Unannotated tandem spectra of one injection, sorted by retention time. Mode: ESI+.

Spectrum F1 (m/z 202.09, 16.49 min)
mass	Height
145.8523	100
169.9922	34
185.0683	15
123.9161	13
184.1478	10
132.0926	6
142.0665	5
129.1734	4
114.1122	3
136.8302	3

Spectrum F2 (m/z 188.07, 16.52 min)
mass	Height
145.9108	100
155.8760	52
171.0193	51
170.0482	30
132.0057	26
145.0924	13
159.9872	11
156.9432	8
127.8876	7
141.9164	7

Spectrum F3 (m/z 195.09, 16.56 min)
mass	Height
137.9179	100
176.9131	46
132.9140	23
148.8714	14
178.0509	8
88.8767	8
134.9989	7
166.8609	6
150.9524	6
68.9870	4

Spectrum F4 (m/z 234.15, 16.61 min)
mass	Height
216.9642	100
148.0146	73
160.0260	47
188.0377	36
206.0404	34
192.1402	33
175.9288	30
215.9513	29
177.8368	16
175.0493	14

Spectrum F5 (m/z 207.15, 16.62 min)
mass	Height
150.9664	100
133.0309	61
88.9160	36
189.0665	32
174.8136	23
144.9004	21
71.9386	16
165.0483	11
149.0660	9
146.9823	8

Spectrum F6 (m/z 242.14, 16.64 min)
mass	Height
185.9767	100
200.0253	74
224.0644	71
142.0535	63
225.0193	39
184.0968	31
210.1337	22
197.9476	21
162.9596	12
157.9775	11

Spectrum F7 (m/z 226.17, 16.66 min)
mass	Height
169.9469	100
183.9778	83
207.9741	49
194.1096	27
141.9766	24
178.0818	13
209.0170	12
191.2205	9
156.0418	7
80.9142	6

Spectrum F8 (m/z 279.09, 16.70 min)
mass	Height
200.9550	100
204.8094	51
148.8933	46
246.9256	35
261.0424	15
219.0462	6
223.0716	5
232.9020	4
249.1481	3
261.8893	2

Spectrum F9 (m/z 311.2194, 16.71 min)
mass	Height
294.9984	100
281.0791	72
267.1564	62
252.9243	30
198.8802	29
277.0432	28
268.9177	24
225.0398	23
204.8374	21
285.0532	19

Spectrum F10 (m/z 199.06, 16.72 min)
mass	Height
126.0225	100
166.8258	45
124.8816	41
181.0273	35
154.8595	32
111.0550	31
139.0286	21
163.1106	18
143.0364	13
134.8911	12

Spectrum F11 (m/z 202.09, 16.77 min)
mass	Height
145.8800	100
169.8746	35
184.9940	26
183.9348	23
174.0790	13
124.0005	8
159.9334	5
137.9382	3
102.1139	3
141.9965	3

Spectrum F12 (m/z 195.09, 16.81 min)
mass	Height
137.8221	100
176.9583	80
132.9570	22
88.9698	14
167.0084	10
135.0120	7
165.0388	6
123.0134	4
139.0801	4
151.0440	4

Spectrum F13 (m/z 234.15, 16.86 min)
mass	Height
216.9382	100
206.0816	37
148.0992	35
188.0666	29
216.1099	26
160.1510	22
146.0472	21
192.0069	19
174.1026	12
176.1221	12

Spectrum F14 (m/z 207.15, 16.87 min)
mass	Height
150.9012	100
132.9895	69
189.1121	45
145.0257	33
88.8785	31
174.8637	25
165.0630	23
71.9074	23
160.9164	13
100.9467	8

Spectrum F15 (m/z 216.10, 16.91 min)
mass	Height
173.9023	100
173.0582	62
197.9919	31
183.8987	29
198.9412	21
156.9502	9
180.0368	8
186.9660	8
181.0954	7
171.9075	7

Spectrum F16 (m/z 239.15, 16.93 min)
mass	Height
207.0048	100
182.1223	82
195.0677	81
220.9714	74
132.9208	58
170.9256	39
196.9639	35
91.0034	34
183.0833	24
203.0431	22

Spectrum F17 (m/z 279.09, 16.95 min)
mass	Height
200.8876	100
204.8604	59
148.8700	40
246.9389	37
261.0756	9
232.9026	4
185.9449	3
218.9656	3
237.1993	2

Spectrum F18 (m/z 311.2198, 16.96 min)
mass	Height
295.1818	100
281.1463	92
198.9432	50
266.9883	46
224.9885	38
252.9680	32
238.8214	31
271.2554	29
269.2391	28
172.9292	21

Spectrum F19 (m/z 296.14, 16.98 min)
mass	Height
250.0238	100
277.8620	48
264.0316	33
131.0229	15
278.9305	15
268.2667	9
201.9518	8
252.2261	6
261.0423	5
273.0374	4

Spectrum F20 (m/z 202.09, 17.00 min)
mass	Height
145.8833	100
169.9334	29
185.0088	28
184.0270	15
123.9549	13
139.9870	7
173.9550	4
156.8292	3
142.9444	3
160.1248	3

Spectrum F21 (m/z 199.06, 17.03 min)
mass	Height
125.9234	100
166.9281	75
124.9709	38
180.9459	34
71.8906	28
135.0007	26
110.9973	24
170.9501	14
157.0196	12
69.0784	12

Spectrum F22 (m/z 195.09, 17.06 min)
mass	Height
137.9185	100
177.0656	25
167.0768	11
138.9304	8
89.0434	8
148.9424	6
97.0323	5
132.9195	5
134.8970	4
136.0120	4

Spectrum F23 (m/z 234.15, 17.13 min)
mass	Height
217.0487	100
148.0011	31
205.9251	30
188.0451	24
176.0277	20
159.8909	18
192.1074	18
119.1113	15
178.1022	10
146.0010	8

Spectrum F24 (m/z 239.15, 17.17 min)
mass	Height
182.0505	100
220.9932	82
206.9280	76
194.9539	38
197.0639	29
170.9828	18
181.2064	17
192.9771	14
88.9689	12
71.9518	11

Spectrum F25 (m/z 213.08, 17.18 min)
mass	Height
184.9832	100
194.9907	64
171.0108	59
141.0041	45
78.0207	38
181.0751	34
87.9455	32
153.0111	30
157.0778	25
166.8951	15

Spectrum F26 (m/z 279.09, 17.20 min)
mass	Height
200.8690	100
246.8955	24
204.8091	23
148.8569	18
261.1531	5
218.8732	5
233.0550	5
222.7881	3

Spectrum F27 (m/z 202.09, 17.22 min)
mass	Height
145.8642	100
170.0053	21
173.9543	17
124.0263	11
131.9025	7
184.0128	5
185.1213	5
92.9901	3
159.9853	3
182.0462	2

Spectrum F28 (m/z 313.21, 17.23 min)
mass	Height
280.8956	100
295.1387	97
267.0956	81
283.3186	36
263.0156	32
198.8841	31
271.1225	29
269.1340	29
277.1678	18
205.0646	17

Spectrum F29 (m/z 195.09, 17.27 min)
mass	Height
137.9314	100
176.9939	50
88.9917	13
80.9283	12
148.8631	8
124.8956	5
120.9780	5
133.0503	4
167.0412	4
136.0640	4

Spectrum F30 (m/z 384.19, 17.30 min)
mass	Height
240.9279	100
366.9655	18
177.0018	10
272.0011	9
223.0841	8
226.9689	8
338.1526	3
148.9157	2
366.0160	2

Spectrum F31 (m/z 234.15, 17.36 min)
mass	Height
217.0862	100
205.9786	94
176.0622	73
148.1287	67
187.9196	64
146.0945	42
175.0578	41
136.0086	34
202.0448	31
160.1179	29

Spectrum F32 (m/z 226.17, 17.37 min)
mass	Height
184.1057	100
169.9421	89
207.9742	21
142.0946	17
194.0387	12
211.1521	12
179.8635	12
209.0437	10
148.0226	7
166.9191	5

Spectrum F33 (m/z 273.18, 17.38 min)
mass	Height
255.0384	100
240.9814	26
163.0573	25
205.0155	22
245.1543	19
217.0662	15
227.0287	14
229.0849	13
188.9393	11
90.9917	10

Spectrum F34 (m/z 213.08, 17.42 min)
mass	Height
180.9793	100
184.9604	96
195.1461	82
170.8713	81
141.0061	47
177.0502	46
125.0201	42
78.0003	42
71.8787	37
154.8105	36

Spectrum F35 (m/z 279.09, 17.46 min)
mass	Height
200.8809	100
246.9916	21
204.7922	16
148.8609	14
233.0169	5
261.1465	4
248.9996	2

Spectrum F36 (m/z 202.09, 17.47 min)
mass	Height
145.8827	100
185.1149	26
169.9027	21
131.9295	13
124.0376	11
174.0129	8
72.0838	6
166.1111	6
184.1121	5
129.9394	5

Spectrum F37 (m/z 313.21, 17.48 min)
mass	Height
295.1821	100
281.0304	92
266.9938	84
225.0711	32
270.9154	28
269.0860	28
144.8939	23
148.9218	18
244.9588	16
180.0186	14

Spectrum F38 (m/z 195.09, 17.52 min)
mass	Height
137.8815	100
176.9843	25
88.8981	14
151.0396	12
132.9646	11
149.0566	8
135.0298	7
167.0712	7
153.0098	6
118.8399	4

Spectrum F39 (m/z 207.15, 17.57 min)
mass	Height
151.0181	100
132.9198	75
188.9936	64
174.8152	46
164.9984	40
88.9126	35
145.0144	32
71.9961	22
160.8910	19
118.9189	17

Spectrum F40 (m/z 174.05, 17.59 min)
mass	Height
131.8920	100
159.0828	23
145.0083	14
118.0651	11
129.9166	8
146.0457	5
127.9221	4
156.0573	4
156.9363	3
143.9752	3

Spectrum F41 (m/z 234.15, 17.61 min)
mass	Height
216.9065	100
206.0087	46
147.9969	41
145.8582	33
176.0446	29
160.0638	19
192.0553	19
216.0892	19
175.0437	18
112.8882	13

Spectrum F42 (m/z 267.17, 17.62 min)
mass	Height
182.9706	100
210.9782	22
249.0643	22
220.9137	15
224.9968	14
161.1945	13
235.0396	11
213.1530	11
223.2191	8
182.0939	8

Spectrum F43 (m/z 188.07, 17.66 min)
mass	Height
145.9927	100
170.0706	62
159.9015	46
155.8705	34
171.0824	18
131.8709	6
127.8851	5
102.9497	4
100.8724	3
98.9167	2

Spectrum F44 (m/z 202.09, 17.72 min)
mass	Height
145.8686	100
123.9787	19
184.1542	12
184.9226	6
83.0656	5
159.9839	3
142.8728	3
159.1959	2
60.0542	2
167.1334	2

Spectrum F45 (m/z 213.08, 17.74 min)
mass	Height
156.8292	100
184.9501	89
194.9930	85
140.9854	61
180.9660	50
153.0308	46
78.0179	45
72.9297	41
167.0177	40
88.0171	34

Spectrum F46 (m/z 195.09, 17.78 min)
mass	Height
137.9010	100
162.8310	38
177.0000	34
88.8640	9
133.0668	5
152.9057	5
134.8831	5
148.8275	4
80.9958	3
136.0265	3

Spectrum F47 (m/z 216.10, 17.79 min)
mass	Height
173.9078	100
199.1426	47
183.8490	34
173.0924	32
198.0591	19
188.8902	18
169.9917	17
144.9845	9
170.9471	9
201.8404	6

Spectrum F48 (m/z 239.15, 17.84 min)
mass	Height
182.0782	100
221.0557	93
195.0891	45
206.9004	39
90.9254	18
196.9242	15
179.0404	14
138.8924	14
222.1492	13
193.1608	11

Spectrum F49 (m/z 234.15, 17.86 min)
mass	Height
147.9299	100
216.9672	96
188.0557	72
175.9793	63
206.0535	42
175.1548	42
159.9188	38
145.9411	28
216.1259	22
186.7883	12

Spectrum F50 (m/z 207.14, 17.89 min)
mass	Height
150.9643	100
132.9969	62
188.9907	60
88.9455	33
174.9196	30
71.9491	24
165.0592	20
160.9774	20
145.0104	18
146.8397	10

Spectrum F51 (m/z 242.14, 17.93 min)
mass	Height
186.0371	100
199.9348	66
223.9812	45
142.1108	36
209.9131	34
184.0904	20
157.8278	18
198.0006	8
162.9048	7
224.8927	7

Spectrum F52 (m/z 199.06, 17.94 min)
mass	Height
126.0278	100
167.0428	70
181.0474	66
134.8718	65
71.9517	47
124.8503	46
170.9407	31
111.0116	30
142.8126	20
162.9735	20

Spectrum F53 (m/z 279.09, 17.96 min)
mass	Height
200.8807	100
204.8336	53
246.9435	48
148.9397	39
172.9247	10
261.0589	10
223.1038	8
232.9829	8
251.0883	4
185.8108	2

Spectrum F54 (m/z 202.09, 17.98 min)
mass	Height
145.9350	100
169.8582	38
124.0704	20
184.9293	12
173.8608	6
131.8337	4
143.0409	4
109.0079	4
190.0693	4
141.9915	3

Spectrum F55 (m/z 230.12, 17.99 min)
mass	Height
173.8686	100
201.9672	14
211.9338	12
212.7518	10
187.8843	9
185.8486	6
197.8685	5
139.0285	4
216.8675	4
145.9895	4

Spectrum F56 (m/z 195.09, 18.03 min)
mass	Height
137.9337	100
162.9164	89
176.9399	53
132.9922	16
89.0620	11
150.8464	10
84.9845	6
167.1506	5
106.9781	5
148.8790	3

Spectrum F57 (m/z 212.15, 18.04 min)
mass	Height
169.9879	100
194.0127	50
163.1153	21
195.1718	17
126.1314	12
73.8828	9
166.1187	7
83.0471	6
151.9025	5
155.9697	4

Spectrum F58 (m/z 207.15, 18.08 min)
mass	Height
150.9878	100
132.8810	46
88.9150	43
144.9546	31
174.9475	31
188.8486	28
149.0732	15
71.9019	13
160.8204	11
165.0622	11

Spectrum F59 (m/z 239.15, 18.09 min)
mass	Height
182.0125	100
206.8709	86
221.0537	64
195.1033	46
164.9476	26
192.9925	23
183.0229	20
179.1690	16
211.1149	12
177.1201	9

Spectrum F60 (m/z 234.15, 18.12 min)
mass	Height
217.0624	100
147.9191	53
188.0940	46
146.0297	41
206.0378	27
175.1909	23
215.9533	20
160.1155	19
176.1213	19
192.0883	14

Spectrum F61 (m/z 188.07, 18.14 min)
mass	Height
146.0203	100
155.9348	45
170.0894	26
171.0403	24
160.1015	13
132.0104	9
112.8730	5
109.8852	5
88.8603	4
55.9539	3

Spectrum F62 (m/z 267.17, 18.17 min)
mass	Height
248.9897	100
211.0402	46
231.0217	33
235.2287	31
220.9947	27
165.0005	17
209.2390	15
100.0407	13
237.0551	11
206.9635	9

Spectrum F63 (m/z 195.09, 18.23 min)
mass	Height
137.9355	100
176.8001	39
148.9967	15
133.0440	10
135.0670	8
167.0087	7
150.8780	6
153.1038	6
180.9615	5
88.9574	4

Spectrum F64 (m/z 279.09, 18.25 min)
mass	Height
200.9045	100
204.8397	58
148.9380	42
246.8801	34
261.1600	10
222.8635	8
232.9294	7
172.9579	5
218.9646	5
133.0403	3

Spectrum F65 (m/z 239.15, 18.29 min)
mass	Height
182.0842	100
206.8857	97
220.9692	67
195.0982	65
183.0194	46
133.0844	21
211.0662	20
164.9369	20
197.1429	20
203.0003	18

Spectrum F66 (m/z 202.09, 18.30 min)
mass	Height
145.8910	100
170.0215	41
123.9395	27
183.9900	21
185.0411	18
173.8879	12
141.9533	10
138.1302	9
156.8033	7
132.0574	6

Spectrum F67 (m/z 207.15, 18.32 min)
mass	Height
150.9972	100
132.9494	43
174.8072	37
144.9243	35
88.9801	33
188.9357	27
71.9359	12
162.9532	12
165.0286	11
178.9905	9

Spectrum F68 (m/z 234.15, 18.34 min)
mass	Height
217.0281	100
206.0988	20
188.0339	16
216.0743	14
147.9855	13
201.8631	11
192.0507	11
159.9772	10
146.0685	10
176.0811	8

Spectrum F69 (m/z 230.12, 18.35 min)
mass	Height
174.0270	100
211.9879	14
184.0174	11
197.9768	10
188.0793	8
165.8959	5
170.9435	5
201.8450	4
85.9486	3
212.9545	3

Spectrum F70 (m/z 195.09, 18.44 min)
mass	Height
162.8289	100
137.9107	55
176.9056	27
132.9127	13
153.0946	8
88.9853	8
148.9354	5
96.9975	4
94.9811	3
137.1030	2

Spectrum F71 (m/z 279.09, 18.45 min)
mass	Height
200.8631	100
204.7580	93
148.8509	56
246.9528	48
261.0107	8
222.9721	8
234.8388	6
232.9449	5
132.9040	4
172.9987	2

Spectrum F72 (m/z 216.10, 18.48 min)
mass	Height
173.9222	100
198.0643	43
183.8523	37
173.0282	25
199.0095	24
171.0208	22
132.9477	14
185.9569	11
180.8799	10
171.9504	10

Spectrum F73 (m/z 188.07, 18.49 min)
mass	Height
145.9102	100
169.9070	40
155.9776	25
172.9769	15
159.9521	13
131.8646	12
110.0071	9
171.0056	9
125.0274	3
88.8824	3

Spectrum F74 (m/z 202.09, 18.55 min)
mass	Height
145.8951	100
169.9608	45
184.1226	20
123.9499	17
173.8896	10
184.9987	5
156.8988	5
142.0490	3
131.8886	2
152.0366	2

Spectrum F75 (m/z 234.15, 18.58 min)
mass	Height
216.9467	100
148.0539	21
215.9799	13
159.9246	12
187.9743	11
206.1034	9
192.7750	4
178.0199	4
192.0840	4
145.8966	3

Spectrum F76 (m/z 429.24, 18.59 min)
mass	Height
420.1522	100
329.0586	54
207.1440	32
396.9321	27
383.2371	16
310.2578	12
385.9590	10
257.1222	10
420.7312	9
339.1406	7

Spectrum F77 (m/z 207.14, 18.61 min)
mass	Height
150.9226	100
132.9445	84
174.7944	57
89.0224	46
145.0033	44
189.0772	41
164.9772	34
71.9181	15
90.8837	10
160.8636	10

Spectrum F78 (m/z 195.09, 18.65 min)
mass	Height
137.9245	100
176.9568	36
88.9197	20
148.9475	17
166.9865	6
134.9587	5
106.9186	4
132.9278	4
83.0685	4
153.1228	4

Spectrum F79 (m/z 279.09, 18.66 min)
mass	Height
200.8711	100
204.8520	74
148.8417	55
246.9238	40
232.8682	8
261.0406	8
222.9153	5
210.9789	5
219.0839	3
172.9381	3

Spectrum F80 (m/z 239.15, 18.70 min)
mass	Height
181.9858	100
206.8492	100
221.0902	45
194.9771	44
179.2113	13
193.0928	11
133.0220	11
211.0241	10
208.9839	9
202.9768	9

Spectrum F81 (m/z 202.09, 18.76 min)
mass	Height
145.9755	100
169.9709	29
174.0243	21
123.9834	20
185.0538	11
141.9143	8
184.0741	8
152.9253	7
132.0485	4
157.0871	3

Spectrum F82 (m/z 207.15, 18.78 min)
mass	Height
150.9419	100
189.0171	54
174.7896	54
133.0212	54
88.9871	41
145.0487	17
139.1119	10
164.9335	7
71.9237	7
161.0034	6

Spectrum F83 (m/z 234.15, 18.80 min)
mass	Height
216.9790	100
188.0370	19
216.1375	16
147.9407	15
145.9462	14
176.1161	12
206.0484	9
174.9592	7
159.9854	7
201.8553	4

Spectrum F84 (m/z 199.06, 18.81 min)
mass	Height
166.8204	100
154.8648	58
125.9831	50
181.0865	41
124.9478	23
111.0389	22
71.9842	16
170.8598	14
134.9038	10
140.9482	7

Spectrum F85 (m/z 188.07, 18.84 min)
mass	Height
146.0210	100
155.8515	50
169.9809	31
131.8983	22
172.9646	13
87.8965	12
170.9592	9
127.9491	8
143.0391	8
141.9935	7

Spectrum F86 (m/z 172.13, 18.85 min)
mass	Height
139.8405	100
154.9958	24
88.9582	19
153.9623	10
127.9219	7
127.0896	4
157.8482	4
125.8621	3
71.9519	3
111.9534	2

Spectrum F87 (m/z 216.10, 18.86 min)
mass	Height
173.9632	100
198.8629	36
183.8524	29
173.1742	24
198.1469	13
170.1066	12
170.8027	10
84.9061	7
171.8502	6
187.9547	5

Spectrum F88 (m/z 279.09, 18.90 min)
mass	Height
200.9422	100
204.8095	80
148.8373	67
246.8509	46
223.0987	11
261.1451	9
233.0592	6
133.0418	4
219.0650	3
237.1709	2

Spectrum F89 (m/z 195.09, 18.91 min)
mass	Height
162.8978	100
137.9250	67
176.9404	22
148.8977	10
133.0984	7
165.0825	7
88.9761	3
176.2047	3
109.8537	3
119.0477	2

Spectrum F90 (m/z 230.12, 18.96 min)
mass	Height
173.9851	100
197.9472	25
211.9888	16
187.9265	11
213.0054	10
194.9387	4
201.7875	4
146.8557	3
214.0847	3
162.1106	2

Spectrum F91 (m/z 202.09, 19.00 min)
mass	Height
145.9084	100
169.9063	59
123.9808	13
132.0325	12
184.9198	7
184.2206	7
174.0642	4
159.8633	4
167.0349	3
166.2054	3

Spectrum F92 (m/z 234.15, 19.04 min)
mass	Height
216.9894	100
187.9438	19
148.0358	15
215.9781	10
205.8889	10
160.0808	10
146.0948	8
176.1161	5
177.9524	4
177.2208	4

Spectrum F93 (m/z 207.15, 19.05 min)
mass	Height
151.0108	100
132.9270	80
88.9362	72
188.9207	72
174.8326	58
164.9384	30
145.0259	26
148.9417	21
178.9215	19
90.9612	11

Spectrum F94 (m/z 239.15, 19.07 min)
mass	Height
182.0485	100
206.8930	76
220.8843	58
195.0228	43
183.1862	12
178.9930	12
91.0108	11
132.8370	10
171.0762	10
211.1315	9

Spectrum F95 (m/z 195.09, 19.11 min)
mass	Height
162.8486	100
137.9708	41
176.9913	16
132.9313	8
148.8994	6
137.0433	5
88.9615	5
134.9821	4
130.8362	3
167.0490	2

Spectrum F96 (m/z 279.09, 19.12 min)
mass	Height
200.9389	100
204.8365	65
148.8743	45
246.9194	36
222.9842	5
233.0593	4
237.0089	4
261.2434	3
203.7932	2

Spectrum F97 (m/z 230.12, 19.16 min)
mass	Height
174.0040	100
212.0025	17
188.0333	15
185.8864	11
197.8049	8
212.9214	6
152.0855	3
208.0011	3
201.8917	3
156.8685	2

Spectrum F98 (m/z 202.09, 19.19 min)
mass	Height
145.9199	100
170.0276	44
123.8944	32
184.0158	21
173.8760	13
185.0655	12
127.9493	6
142.0837	4
156.0720	4
126.9180	4

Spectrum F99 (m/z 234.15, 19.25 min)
mass	Height
217.0414	100
187.9884	18
206.0364	13
175.0579	12
148.0434	9
160.0363	8
176.1715	5
215.9897	4
119.9481	4
163.9821	3

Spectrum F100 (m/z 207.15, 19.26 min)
mass	Height
150.9733	100
132.9321	53
174.8331	46
189.0617	32
144.9479	30
89.0026	26
71.9436	16
161.0612	12
178.8599	10
162.9683	10

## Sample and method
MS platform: LTQ Orbitrap XL
Study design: Non-target screening of polar organic contaminants in Swiss wastewater effluent using high resolution MS/MS.
Preparation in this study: LC-HRMS/MS on LTQ Orbitrap XL, positive electrospray ionization mode.
Method: positive mode, LTQ Orbitrap XL
Material: wastewater effluent
Title: Characterising Swiss Wastewater with HR-MS/MS 2014
